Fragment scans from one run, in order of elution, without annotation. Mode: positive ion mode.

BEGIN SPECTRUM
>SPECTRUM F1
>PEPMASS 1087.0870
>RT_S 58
#Mass;I
120.080;0.076
166.085;0.340
188.068;0.059
205.100;0.074
210.054;0.052
220.186;0.077
328.158;0.090
685.158;0.068
922.007;1.000
923.005;0.315
924.019;0.096
END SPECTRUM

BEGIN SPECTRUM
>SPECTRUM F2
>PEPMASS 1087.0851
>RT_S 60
#Mass;I
51.981;0.071
120.084;0.060
166.087;0.330
166.122;0.066
167.083;0.049
225.125;0.064
227.080;0.045
604.612;0.061
752.203;0.060
861.768;0.059
920.663;0.054
922.008;1.000
923.006;0.219
924.037;0.127
END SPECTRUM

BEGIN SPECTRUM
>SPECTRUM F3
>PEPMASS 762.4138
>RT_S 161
#Mass;I
120.087;0.173
129.101;0.311
130.098;0.192
136.076;0.274
181.098;0.231
226.120;0.169
239.152;0.208
244.127;0.340
257.166;0.290
292.128;0.276
420.189;0.217
548.288;0.169
727.377;0.176
762.413;1.000
END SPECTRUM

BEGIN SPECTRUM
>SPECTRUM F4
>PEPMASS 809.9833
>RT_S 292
#Mass;I
229.151;0.133
230.113;0.123
342.173;0.131
343.189;0.206
344.178;0.187
358.173;0.127
360.194;0.247
376.218;0.198
428.242;0.145
473.276;1.000
474.274;0.339
519.801;0.125
573.342;0.135
755.347;0.123
END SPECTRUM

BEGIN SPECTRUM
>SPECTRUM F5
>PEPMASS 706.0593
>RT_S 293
#Mass;I
86.099;0.202
126.053;0.182
183.148;1.000
211.146;0.668
217.144;0.126
229.154;0.197
230.115;0.175
344.178;0.175
371.213;0.126
463.247;0.133
471.728;0.126
474.740;0.404
475.242;0.344
666.023;0.129
END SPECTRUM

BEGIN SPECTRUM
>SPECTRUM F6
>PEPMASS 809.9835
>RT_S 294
#Mass;I
200.154;0.161
211.143;0.150
229.157;0.230
245.110;0.170
344.184;0.190
473.274;1.000
474.280;0.637
475.272;0.181
504.759;0.177
523.805;0.150
634.206;0.164
666.317;0.150
699.111;0.153
706.378;0.146
END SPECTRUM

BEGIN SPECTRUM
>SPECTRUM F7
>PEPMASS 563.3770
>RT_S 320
#Mass;I
98.975;0.103
141.065;0.081
163.075;0.078
192.051;0.085
208.974;0.102
217.033;0.093
229.150;0.097
252.129;0.079
297.043;0.085
321.122;0.079
467.167;0.088
523.757;0.105
561.016;0.084
563.378;1.000
END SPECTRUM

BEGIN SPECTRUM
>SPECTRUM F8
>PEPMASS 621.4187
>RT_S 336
#Mass;I
187.149;0.136
245.092;0.123
289.036;0.138
358.151;0.125
372.885;0.125
402.020;0.167
419.220;0.169
432.904;0.136
467.953;0.129
530.172;0.132
558.018;0.182
581.003;0.123
597.861;0.164
621.418;1.000
END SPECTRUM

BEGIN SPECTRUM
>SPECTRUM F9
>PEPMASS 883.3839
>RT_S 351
#Mass;I
102.098;0.159
229.155;0.123
249.959;0.139
289.990;0.191
297.136;0.126
308.028;0.146
308.859;0.117
428.107;0.121
433.906;0.126
453.191;1.000
454.195;0.278
513.020;0.114
714.077;0.132
721.933;0.114
END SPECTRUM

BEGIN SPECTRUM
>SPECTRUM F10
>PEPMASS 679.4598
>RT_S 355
#Mass;I
95.013;0.193
115.038;0.271
133.065;0.148
146.062;0.159
149.015;0.214
233.151;0.177
287.146;0.151
298.061;0.148
337.093;0.164
392.869;0.164
394.107;0.156
459.660;0.180
546.778;0.198
679.458;1.000
END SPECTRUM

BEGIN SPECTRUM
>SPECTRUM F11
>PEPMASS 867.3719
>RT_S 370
#Mass;I
437.195;0.093
453.169;1.000
454.171;0.333
455.170;0.166
456.172;0.049
END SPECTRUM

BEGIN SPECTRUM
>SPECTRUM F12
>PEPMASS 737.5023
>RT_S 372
#Mass;I
49.070;0.157
130.998;0.141
156.044;0.169
164.987;0.148
359.149;0.148
397.061;0.157
409.283;0.157
415.233;0.138
437.195;0.897
470.818;0.148
488.019;0.162
519.099;0.143
571.455;0.143
737.502;1.000
END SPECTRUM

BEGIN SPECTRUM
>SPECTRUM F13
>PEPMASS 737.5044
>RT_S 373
#Mass;I
117.090;0.144
129.102;0.158
206.064;0.098
360.167;0.100
437.194;0.168
438.187;0.157
567.310;0.086
574.018;0.083
584.758;0.095
607.217;0.082
640.134;0.086
647.164;0.082
680.992;0.085
737.502;1.000
END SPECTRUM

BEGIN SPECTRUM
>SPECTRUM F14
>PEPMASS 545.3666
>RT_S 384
#Mass;I
116.083;0.145
127.008;0.150
131.001;0.147
185.134;0.145
242.145;0.162
269.992;0.167
273.205;0.150
280.855;0.162
324.924;0.147
331.199;0.135
355.387;0.184
360.189;0.138
364.230;0.135
545.373;1.000
END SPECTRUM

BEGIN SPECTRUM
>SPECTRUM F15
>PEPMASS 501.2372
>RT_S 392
#Mass;I
131.002;0.107
226.123;0.153
243.117;0.119
300.945;0.110
317.144;0.581
318.143;0.188
335.154;0.700
336.154;0.355
337.148;0.109
337.174;0.151
353.163;1.000
399.124;0.132
409.189;0.914
410.191;0.166
END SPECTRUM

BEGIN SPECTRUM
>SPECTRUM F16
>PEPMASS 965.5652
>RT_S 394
#Mass;I
297.935;0.120
317.138;0.124
406.353;0.116
409.190;1.000
410.196;0.220
437.196;0.118
495.257;0.116
595.319;0.196
652.373;0.113
689.375;0.113
707.056;0.113
735.209;0.127
743.398;0.135
896.980;0.151
END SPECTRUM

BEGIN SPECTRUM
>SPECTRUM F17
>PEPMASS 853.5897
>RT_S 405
#Mass;I
118.101;0.232
151.010;0.155
164.923;0.160
206.976;0.195
251.061;0.175
498.265;0.172
539.418;0.158
579.156;0.143
603.109;0.160
627.054;0.152
646.825;0.138
724.228;0.135
777.023;0.149
853.587;1.000
END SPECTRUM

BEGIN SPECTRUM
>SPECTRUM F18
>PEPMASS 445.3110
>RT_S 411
#Mass;I
98.065;0.100
135.012;0.163
136.931;0.137
179.987;0.149
218.894;0.109
243.052;0.175
277.057;0.102
280.952;0.140
285.182;0.104
365.175;0.130
378.886;0.107
389.833;0.109
417.244;0.109
445.314;1.000
END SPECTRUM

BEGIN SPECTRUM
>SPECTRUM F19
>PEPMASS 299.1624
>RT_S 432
#Mass;I
107.083;0.251
130.066;0.393
158.064;0.272
158.194;0.309
159.069;1.000
160.067;0.314
168.078;0.335
172.079;0.550
174.063;0.283
184.074;0.257
185.085;0.319
186.089;0.309
242.284;0.283
250.937;0.241
END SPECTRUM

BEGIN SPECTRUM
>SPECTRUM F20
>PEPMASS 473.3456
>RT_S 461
#Mass;I
123.087;0.166
142.948;0.164
154.938;0.131
176.064;0.122
207.032;0.141
242.293;0.144
289.012;0.127
293.225;0.124
296.180;0.129
301.134;0.179
337.246;0.134
448.309;0.124
471.296;0.179
473.345;1.000
END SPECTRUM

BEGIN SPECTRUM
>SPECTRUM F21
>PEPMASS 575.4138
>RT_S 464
#Mass;I
63.067;0.131
134.018;0.128
149.008;0.142
178.978;0.119
215.128;0.177
252.085;0.161
262.106;0.147
369.110;0.138
381.107;0.131
436.839;0.151
436.914;0.115
513.070;0.126
572.464;0.117
575.412;1.000
END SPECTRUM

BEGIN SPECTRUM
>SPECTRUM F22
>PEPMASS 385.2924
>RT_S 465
#Mass;I
82.944;0.082
115.038;0.063
120.058;0.069
189.120;0.068
203.189;0.081
208.928;0.057
222.008;0.061
228.957;0.077
268.273;0.057
324.327;0.216
325.326;0.124
345.241;0.069
369.110;0.075
385.294;1.000
END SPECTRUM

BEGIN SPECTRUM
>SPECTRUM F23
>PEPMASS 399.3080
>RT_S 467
#Mass;I
182.140;0.101
242.906;0.103
246.080;0.071
272.168;0.099
279.032;0.066
296.286;0.082
306.271;0.112
309.211;0.070
319.229;0.104
322.073;0.071
340.254;0.081
380.322;0.097
397.286;0.110
399.305;1.000
END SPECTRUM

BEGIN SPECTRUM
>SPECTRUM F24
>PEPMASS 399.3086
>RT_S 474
#Mass;I
133.956;0.073
183.199;0.086
185.017;0.135
196.953;0.097
202.897;0.075
206.110;0.084
233.187;0.146
266.054;0.143
339.082;0.139
343.227;0.110
397.233;0.119
399.308;1.000
END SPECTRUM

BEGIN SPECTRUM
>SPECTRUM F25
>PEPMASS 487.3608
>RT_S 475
#Mass;I
123.120;0.107
172.067;0.127
176.064;0.133
202.937;0.096
204.068;0.094
265.043;0.096
269.120;0.118
298.714;0.114
305.062;0.118
343.224;0.146
356.970;0.102
360.087;0.102
389.221;0.109
487.362;1.000
END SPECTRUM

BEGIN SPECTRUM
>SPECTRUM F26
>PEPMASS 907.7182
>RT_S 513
#Mass;I
86.109;0.138
177.113;0.140
208.988;0.118
251.051;0.109
254.036;0.129
259.954;0.129
387.740;0.150
464.400;0.122
465.356;1.000
466.359;0.241
467.357;0.156
577.210;0.109
679.417;0.168
680.420;0.152
END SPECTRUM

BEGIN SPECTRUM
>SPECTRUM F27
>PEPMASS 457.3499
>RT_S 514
#Mass;I
79.054;0.117
83.087;0.086
135.162;0.086
147.116;0.093
164.930;0.108
257.971;0.086
271.159;0.087
354.185;0.110
372.168;0.106
421.657;0.110
426.702;0.077
446.905;0.091
450.906;0.101
457.350;1.000
END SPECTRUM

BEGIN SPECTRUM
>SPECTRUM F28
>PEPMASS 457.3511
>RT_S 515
#Mass;I
91.911;0.091
111.121;0.103
116.991;0.107
142.958;0.113
149.093;0.111
179.138;0.078
184.882;0.091
185.128;0.091
273.130;0.113
277.222;0.086
339.862;0.119
349.261;0.091
399.223;0.101
457.351;1.000
END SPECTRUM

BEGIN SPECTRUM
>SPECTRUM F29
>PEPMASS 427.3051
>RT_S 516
#Mass;I
109.065;0.059
127.111;0.082
189.016;0.094
215.137;0.076
221.093;0.064
248.917;0.077
300.259;0.063
301.062;0.077
301.138;0.068
307.700;0.062
311.141;0.073
327.082;0.069
343.220;0.073
425.289;1.000
END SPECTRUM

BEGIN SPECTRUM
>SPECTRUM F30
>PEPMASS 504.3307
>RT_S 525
#Mass;I
163.108;0.164
179.096;0.146
197.081;0.250
207.104;0.148
209.120;0.141
236.133;0.401
240.925;0.153
242.990;0.144
332.188;0.173
346.206;0.162
392.211;0.150
444.316;0.180
445.305;0.214
504.325;1.000
END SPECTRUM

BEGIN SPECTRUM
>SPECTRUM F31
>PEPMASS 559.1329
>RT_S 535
#Mass;I
89.058;0.124
182.895;0.162
226.036;0.128
226.057;0.126
285.005;0.162
286.002;0.128
295.124;0.128
347.795;0.126
355.075;0.224
381.805;0.128
397.719;0.160
500.397;0.133
557.286;0.144
559.134;1.000
END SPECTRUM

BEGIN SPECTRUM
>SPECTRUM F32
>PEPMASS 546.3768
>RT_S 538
#Mass;I
148.080;0.136
162.051;0.146
175.148;0.126
234.146;0.120
265.076;0.156
294.169;0.124
322.125;0.207
378.240;0.114
413.279;0.130
434.257;0.150
435.198;0.146
489.327;0.217
525.341;0.128
546.377;1.000
END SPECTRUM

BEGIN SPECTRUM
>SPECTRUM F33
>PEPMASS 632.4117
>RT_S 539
#Mass;I
250.113;0.119
301.210;0.223
311.124;0.112
375.278;0.114
378.213;0.118
388.199;0.116
460.265;0.315
463.268;0.131
464.264;0.131
520.289;0.214
521.292;0.194
572.396;0.261
630.402;0.247
632.416;1.000
END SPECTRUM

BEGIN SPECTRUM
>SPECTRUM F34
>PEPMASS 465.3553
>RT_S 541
#Mass;I
109.102;0.111
147.119;0.126
232.150;0.135
249.262;0.128
269.202;0.133
282.817;0.126
284.813;0.144
288.793;0.133
353.235;0.170
369.339;0.113
377.371;0.135
406.994;0.108
463.295;0.124
465.354;1.000
END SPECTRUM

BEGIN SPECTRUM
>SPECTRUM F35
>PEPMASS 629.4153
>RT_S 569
#Mass;I
87.046;0.448
133.094;0.448
175.131;0.859
240.157;0.436
266.138;0.761
299.047;0.429
308.148;1.000
317.212;0.374
319.119;0.350
359.208;0.368
475.283;0.350
494.349;0.528
582.374;0.356
590.355;0.356
END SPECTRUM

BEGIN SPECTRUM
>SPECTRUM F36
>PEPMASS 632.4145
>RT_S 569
#Mass;I
74.947;0.096
87.047;0.140
211.102;0.136
266.141;0.158
280.158;0.097
290.139;0.096
293.172;0.219
308.150;0.104
460.276;0.204
572.394;0.193
573.243;0.094
573.394;0.093
630.405;0.158
632.414;1.000
END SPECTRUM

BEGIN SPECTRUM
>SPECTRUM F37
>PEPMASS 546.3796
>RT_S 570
#Mass;I
87.049;0.236
137.064;0.233
155.077;0.205
157.081;0.255
183.063;0.441
184.971;0.208
209.039;0.220
309.348;0.307
353.093;0.202
406.176;0.193
434.249;0.494
437.215;0.230
544.347;0.618
546.375;1.000
END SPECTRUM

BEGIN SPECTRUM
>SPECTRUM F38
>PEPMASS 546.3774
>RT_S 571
#Mass;I
85.030;0.264
127.041;0.190
176.069;0.198
183.067;1.000
377.190;0.401
432.231;0.379
434.242;0.231
435.254;0.250
450.020;0.217
489.318;0.357
527.438;0.269
544.360;0.269
544.432;0.258
546.373;0.879
END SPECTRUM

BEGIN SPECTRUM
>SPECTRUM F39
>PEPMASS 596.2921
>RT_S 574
#Mass;I
169.048;0.102
173.078;0.119
184.890;0.109
200.954;0.100
220.119;0.102
226.880;0.098
310.362;0.126
311.283;0.124
327.346;0.102
352.160;0.119
355.091;0.114
400.841;0.102
594.370;0.100
596.291;1.000
END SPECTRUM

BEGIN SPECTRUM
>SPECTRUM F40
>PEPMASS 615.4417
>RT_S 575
#Mass;I
135.005;0.103
154.016;0.106
158.019;0.137
184.889;0.097
202.105;0.133
236.853;0.094
340.208;0.137
342.777;0.096
382.244;0.099
438.276;0.104
570.314;0.094
611.877;0.173
612.389;0.097
615.443;1.000
END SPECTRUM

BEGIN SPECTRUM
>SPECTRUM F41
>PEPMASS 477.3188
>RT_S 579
#Mass;I
80.882;0.165
153.056;0.204
154.081;0.130
171.062;0.158
283.198;0.143
295.189;0.160
304.774;0.143
311.294;0.204
332.202;0.134
365.192;0.497
401.247;0.160
439.383;0.156
474.310;0.141
477.322;1.000
END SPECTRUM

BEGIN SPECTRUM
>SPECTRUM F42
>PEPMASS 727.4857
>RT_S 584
#Mass;I
288.157;0.087
306.163;0.054
316.228;0.043
361.216;0.059
388.247;0.043
560.391;0.062
684.367;0.041
685.435;1.000
686.435;0.494
687.442;0.129
688.444;0.051
703.443;0.055
727.488;0.108
END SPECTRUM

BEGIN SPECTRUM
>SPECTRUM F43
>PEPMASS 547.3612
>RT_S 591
#Mass;I
153.113;0.153
157.084;1.000
201.089;0.079
231.853;0.100
263.172;0.107
301.142;0.302
380.350;0.090
413.269;0.724
414.277;0.137
415.276;0.146
431.274;0.079
543.330;0.093
545.401;0.086
545.445;0.088
END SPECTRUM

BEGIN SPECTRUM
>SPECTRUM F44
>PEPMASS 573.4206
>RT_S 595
#Mass;I
148.124;0.122
177.085;0.223
195.060;0.133
202.121;0.160
220.142;0.133
230.118;0.128
248.129;0.330
266.133;0.126
359.238;0.173
460.268;0.177
461.300;0.255
512.363;0.160
571.410;0.136
573.425;1.000
END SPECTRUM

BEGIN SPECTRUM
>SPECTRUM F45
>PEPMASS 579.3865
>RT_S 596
#Mass;I
193.119;0.065
263.198;0.060
294.943;0.069
301.162;0.060
351.318;0.061
360.310;0.061
413.264;0.123
518.351;0.066
537.339;0.072
576.432;0.070
576.489;0.060
577.372;0.353
577.490;0.073
579.386;1.000
END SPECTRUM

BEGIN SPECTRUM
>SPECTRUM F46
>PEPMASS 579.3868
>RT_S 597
#Mass;I
123.089;0.092
157.116;0.092
204.097;0.071
213.080;0.082
219.933;0.078
242.151;0.081
300.317;0.075
336.970;0.071
465.250;0.143
467.243;0.085
467.274;0.071
576.609;0.076
577.375;0.272
579.388;1.000
END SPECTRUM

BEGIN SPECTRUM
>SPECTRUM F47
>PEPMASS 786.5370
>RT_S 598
#Mass;I
117.092;0.102
158.107;0.126
160.128;0.100
175.132;0.164
186.126;0.253
215.144;0.180
233.176;0.096
244.169;0.298
255.159;0.117
291.224;0.102
369.247;0.100
775.554;0.095
784.491;0.123
786.535;1.000
END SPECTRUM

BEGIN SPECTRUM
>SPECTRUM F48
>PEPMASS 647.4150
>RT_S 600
#Mass;I
157.125;0.212
161.115;0.129
181.050;0.129
235.134;0.219
236.137;0.204
253.148;0.162
263.126;0.219
281.139;0.160
282.149;0.160
323.030;0.123
536.281;0.151
587.398;0.177
645.487;0.368
647.416;1.000
END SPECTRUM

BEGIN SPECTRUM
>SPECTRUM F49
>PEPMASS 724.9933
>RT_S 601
#Mass;I
79.040;0.239
87.046;0.400
117.089;0.229
145.088;0.436
200.123;0.616
203.131;0.390
258.159;0.410
261.170;1.000
287.689;0.232
319.207;0.335
417.240;0.252
685.435;0.490
686.445;0.665
722.580;0.232
END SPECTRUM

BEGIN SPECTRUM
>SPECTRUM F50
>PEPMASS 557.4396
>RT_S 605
#Mass;I
146.911;0.038
169.087;0.035
177.092;0.031
231.108;0.038
236.129;0.031
264.826;0.030
284.827;0.037
385.411;0.040
444.135;0.034
457.287;0.030
514.034;0.033
515.314;0.038
549.785;0.031
557.439;1.000
END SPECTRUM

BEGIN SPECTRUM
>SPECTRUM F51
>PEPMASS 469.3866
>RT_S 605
#Mass;I
155.084;0.060
162.909;0.046
165.129;0.046
176.067;0.046
184.896;0.047
211.953;0.061
244.952;0.053
299.123;0.060
305.312;0.053
334.401;0.057
378.928;0.046
467.203;0.053
467.305;0.050
469.387;1.000
END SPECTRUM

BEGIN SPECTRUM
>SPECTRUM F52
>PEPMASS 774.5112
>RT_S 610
#Mass;I
184.075;0.093
190.780;0.068
219.179;0.068
313.195;0.073
335.165;0.087
378.178;0.068
482.300;0.083
714.486;0.189
716.490;0.088
718.487;0.109
771.013;0.082
771.493;0.071
772.494;0.316
774.514;1.000
END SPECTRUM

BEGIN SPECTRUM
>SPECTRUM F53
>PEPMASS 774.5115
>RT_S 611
#Mass;I
334.163;0.122
337.115;0.049
352.180;0.178
363.164;0.051
390.222;0.071
408.243;0.052
519.294;0.053
712.484;0.066
714.493;0.055
715.499;0.099
718.491;0.053
771.017;0.052
772.495;0.221
774.511;1.000
END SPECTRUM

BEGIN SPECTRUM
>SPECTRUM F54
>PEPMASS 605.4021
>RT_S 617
#Mass;I
161.022;0.124
189.056;0.119
219.182;0.115
225.076;0.302
322.168;0.177
378.192;0.121
439.235;0.111
491.316;0.115
493.281;0.186
495.266;0.111
545.379;0.159
602.437;0.237
603.425;0.231
605.400;1.000
END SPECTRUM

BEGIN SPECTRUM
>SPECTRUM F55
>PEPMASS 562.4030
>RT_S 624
#Mass;I
251.045;0.388
282.282;0.648
299.305;0.238
307.110;0.741
310.310;0.939
311.313;0.293
327.338;0.264
363.173;1.000
419.232;0.737
515.329;0.321
559.384;0.347
559.516;0.667
560.424;0.315
560.525;0.321
END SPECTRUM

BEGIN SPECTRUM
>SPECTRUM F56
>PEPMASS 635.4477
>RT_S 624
#Mass;I
90.978;0.144
105.072;0.157
117.090;0.132
162.994;0.132
363.168;0.136
371.163;0.140
466.312;0.157
521.314;0.200
522.313;0.212
523.319;0.181
561.868;0.155
592.381;0.157
633.433;0.542
635.448;1.000
END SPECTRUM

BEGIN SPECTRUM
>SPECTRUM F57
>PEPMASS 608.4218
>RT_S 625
#Mass;I
184.887;0.562
221.052;0.615
225.073;0.485
226.079;0.423
227.091;0.495
299.303;0.687
310.315;0.673
311.310;0.591
495.286;0.659
548.397;0.365
604.441;0.409
605.408;0.846
606.404;0.404
608.419;1.000
END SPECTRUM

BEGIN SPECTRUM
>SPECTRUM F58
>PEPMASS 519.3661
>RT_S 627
#Mass;I
112.950;0.132
133.113;0.130
141.127;0.110
168.044;0.118
176.068;0.258
184.887;0.112
184.912;0.129
235.055;0.120
251.045;0.171
364.173;0.129
407.243;0.250
516.343;0.135
517.342;0.135
519.367;1.000
END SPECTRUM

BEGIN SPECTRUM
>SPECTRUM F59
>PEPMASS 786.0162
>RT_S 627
#Mass;I
87.045;0.335
117.090;0.127
175.135;0.127
200.122;0.252
203.129;0.409
224.145;0.127
229.136;0.260
258.164;0.125
261.177;0.149
288.195;0.155
451.324;0.153
476.260;0.135
783.551;0.203
786.019;1.000
END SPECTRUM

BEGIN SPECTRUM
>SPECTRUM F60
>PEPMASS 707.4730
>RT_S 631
#Mass;I
226.949;0.109
241.898;0.100
244.157;0.124
296.087;0.112
304.979;0.100
351.226;0.101
372.159;0.100
577.359;0.135
624.493;0.100
646.460;0.121
704.470;0.242
704.982;0.138
705.507;0.259
707.470;1.000
END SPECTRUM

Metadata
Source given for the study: Homo sapiens
MS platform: maXis
Preparation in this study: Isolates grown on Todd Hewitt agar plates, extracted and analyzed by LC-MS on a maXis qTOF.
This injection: material: clinical isolate from cystic fibrosis patient; medium: Todd Hewitt agar
Title: CF Strains Todd Hewitt Agar
Keywords: Cystic fibrosis, bacterial isolates
